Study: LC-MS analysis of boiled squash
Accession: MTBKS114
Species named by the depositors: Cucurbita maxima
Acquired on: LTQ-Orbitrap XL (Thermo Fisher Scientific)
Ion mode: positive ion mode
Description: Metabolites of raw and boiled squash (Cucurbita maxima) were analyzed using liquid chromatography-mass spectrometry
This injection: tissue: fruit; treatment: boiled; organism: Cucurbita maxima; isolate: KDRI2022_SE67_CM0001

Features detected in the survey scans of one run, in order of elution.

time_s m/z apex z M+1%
596 655.154 4.6e5 - -
596 356.119 4.2e5 - -
596 177.039 4.2e5 - -
596 384.150 1.9e5 - -
596 339.092 1.9e5 - -
596 124.039 1.3e5 - -
596 107.070 1.1e5 - -
596 263.087 9.5e4 - -
596 189.087 8.7e4 - -
596 624.234 8.4e4 - -
598 251.070 4.9e5 - -
598 612.250 4.9e5 - -
598 179.048 4.5e5 - -
598 136.062 4.0e5 - -
598 389.192 2.3e5 - -
598 303.155 2.2e5 - -
598 376.146 2.0e5 - -
598 332.562 1.9e5 2 27
598 275.124 1.5e5 - -
598 282.155 1.4e5 - -
598 299.134 1.4e5 - -
598 233.113 1.3e5 - -
598 364.065 1.3e5 - -
598 592.245 1.0e5 1 25
598 168.065 1.0e5 - -
598 218.102 9.9e4 - -
598 963.957 9.5e4 2 98
598 290.080 9.0e4 - -
598 176.092 8.9e4 - -
598 137.081 8.2e4 - -
598 916.365 8.1e4 - -
598 101.060 7.0e4 - -
598 220.118 6.8e4 - -
598 142.086 6.5e4 - -
598 346.047 6.2e4 - -
599 316.160 3.5e5 1 14
599 536.161 3.4e5 1 14
599 349.135 3.2e5 - -
599 604.202 1.9e5 - -
599 238.074 1.5e5 - -
599 585.207 1.1e5 - -
599 446.169 8.7e4 - -
599 351.151 6.4e4 - -
601 224.078 1.6e5 - -
602 278.123 4.1e5 1 11
602 175.024 4.0e5 - -
602 219.134 2.8e5 1 11
602 173.056 7.2e4 - -
604 309.021 5.9e4 - -
606 262.998 3.9e5 - -
607 287.980 1.6e5 - -
607 236.998 7.8e4 - -
609 130.050 4.3e5 - -
609 342.176 1.6e5 1 11
609 212.008 1.3e5 2 14
609 235.038 8.0e4 - -
609 261.097 7.9e4 - -
609 360.140 5.7e4 - -
611 147.029 4.5e5 1 5
611 308.021 3.4e5 2 19
611 129.018 2.8e5 - -
611 279.107 2.5e5 1 10
611 445.975 2.4e5 1 38
611 157.013 1.9e5 - -
611 385.061 1.3e5 - -
611 407.043 1.3e5 1 12
611 631.008 1.2e5 1 21
611 437.973 1.2e5 - -
611 346.124 1.0e5 1 15
611 906.429 8.2e4 2 88
611 621.053 7.3e4 - -
611 599.058 6.5e4 1 24
612 438.980 4.2e5 1 12
612 601.046 2.3e5 1 23
612 402.088 1.5e5 1 9
612 404.035 1.2e5 2 29
612 407.031 7.0e4 - -
612 454.077 6.4e4 - -
612 448.972 6.0e4 - -
614 274.092 4.9e5 1 11
614 615.035 9.9e4 1 21
614 210.056 6.2e4 - -
614 210.065 6.1e4 - -
614 210.066 6.1e4 - -
616 235.175 6.0e4 - -
617 322.077 2.3e5 1 14
617 254.077 6.2e4 - -
619 337.160 1.8e5 - -
619 221.059 7.6e4 - -
619 235.166 7.0e4 - -
620 538.062 7.4e4 1 19
620 392.040 6.7e4 - -
622 323.145 1.8e5 1 13
622 162.073 1.7e5 - -
622 162.079 1.5e5 1 16
622 162.080 1.1e5 - -
622 120.066 9.7e4 - -
624 239.112 4.3e5 1 9
624 256.139 4.1e5 1 9
624 184.058 1.7e5 - -
